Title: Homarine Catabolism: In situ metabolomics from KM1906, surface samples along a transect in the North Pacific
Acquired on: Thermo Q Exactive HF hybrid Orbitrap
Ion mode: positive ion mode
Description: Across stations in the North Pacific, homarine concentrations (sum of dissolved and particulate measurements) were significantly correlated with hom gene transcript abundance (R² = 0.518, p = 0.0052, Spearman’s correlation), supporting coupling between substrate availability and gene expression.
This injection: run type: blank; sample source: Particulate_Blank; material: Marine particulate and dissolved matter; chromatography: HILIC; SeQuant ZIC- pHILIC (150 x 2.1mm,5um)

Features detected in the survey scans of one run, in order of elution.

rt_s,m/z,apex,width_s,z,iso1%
109,192.989,7.8e4,7,-,-
109,356.885,7.7e4,7,-,-
109,149.117,7.6e4,9,-,-
109,332.207,6.7e4,23,-,-
109,358.885,5.9e4,9,-,-
109,194.154,5.3e4,16,-,-
109,318.228,5.0e4,26,-,-
109,277.890,4.5e4,10,-,-
109,360.238,4.5e4,20,-,-
109,204.123,4.3e4,8,-,-
109,163.148,4.1e4,11,-,-
109,177.127,4.1e4,17,-,-
109,181.159,4.1e4,6,-,-
109,193.122,3.9e4,21,-,-
109,151.112,3.7e4,26,-,-
109,314.196,3.6e4,21,-,-
109,223.133,3.5e4,11,-,-
109,680.481,3.5e4,48,-,-
109,81.071,3.4e4,9,-,-
109,402.249,3.2e4,16,-,-
109,195.138,3.2e4,35,-,-
109,653.923,3.2e4,5,-,-
109,227.318,3.1e4,13,-,-
109,186.149,2.9e4,23,-,-
109,358.222,2.9e4,21,-,-
110,444.969,1.9e5,7,-,-
110,217.191,1.3e5,15,-,-
110,270.134,1.2e5,7,-,-
110,401.943,1.1e5,7,-,-
110,105.034,1.1e5,6,-,-
110,99.092,9.4e4,7,-,-
110,403.943,9.3e4,6,-,-
110,304.212,7.4e4,21,-,-
110,260.186,6.8e4,14,-,-
110,321.866,6.8e4,4,-,-
110,415.254,6.5e4,8,-,-
110,194.989,5.9e4,6,-,-
110,209.154,5.7e4,23,-,-
110,271.154,5.0e4,17,-,-
110,279.890,4.9e4,11,-,-
110,302.244,4.5e4,8,-,-
110,242.102,4.2e4,4,-,-
110,241.144,4.1e4,39,-,-
110,253.143,3.8e4,13,-,-
110,227.164,3.7e4,16,-,-
110,460.312,3.5e4,6,-,-
110,322.223,3.0e4,8,-,-
111,155.107,1.0e5,15,-,-
111,225.076,8.6e4,7,-,-
111,208.170,6.9e4,9,-,-
111,276.181,4.7e4,26,-,-
111,201.112,3.6e4,8,-,-
111,374.254,3.2e4,15,-,-
112,177.112,1.7e5,8,-,-
112,193.144,1.4e5,6,-,-
112,180.175,9.6e4,8,-,-
112,103.039,5.0e4,6,-,-
112,232.154,4.0e4,13,-,-
112,222.170,3.8e4,4,-,-
112,216.196,3.6e4,14,-,-
112,374.218,3.0e4,20,-,-
113,362.218,4.9e4,25,-,-
113,210.170,4.2e4,7,-,-
113,332.243,4.1e4,29,-,-
113,165.991,4.0e4,47,-,-
113,197.117,3.7e4,24,-,-
113,179.107,3.4e4,34,-,-
113,139.075,3.0e4,13,-,-
113,158.118,1.4e5,28,-,-
113,73.065,1.0e5,14,-,-
113,252.117,6.3e4,7,-,-
113,233.005,4.4e4,8,-,-
113,117.091,4.3e4,11,-,-
113,390.285,3.9e4,14,-,-
113,418.244,3.7e4,7,-,-
113,152.128,3.2e4,7,-,-
113,154.123,3.2e4,8,-,-
114,207.059,1.4e5,9,-,-
114,142.098,1.0e5,7,-,-
114,350.238,5.4e4,12,-,-
114,82.538,3.4e4,16,-,-
114,213.149,2.9e4,27,-,-
114,234.134,2.9e4,16,-,-
115,372.259,7.7e4,7,-,-
115,348.238,7.1e4,12,-,-
115,416.286,4.4e4,10,-,-
115,215.128,4.0e4,11,-,-
115,276.144,3.9e4,25,-,-
115,209.117,3.9e4,28,-,-
115,419.316,3.8e4,128,-,-
115,313.176,3.5e4,50,-,-
115,334.186,3.2e4,15,-,-
115,243.207,3.1e4,70,-,-
115,173.117,3.1e4,6,-,-
115,257.175,3.0e4,6,-,-
115,214.984,3.0e4,28,-,-
116,272.186,6.8e4,19,-,-
116,156.991,6.7e4,300,-,-
116,267.159,6.6e4,21,-,-
116,351.222,6.1e4,13,-,-
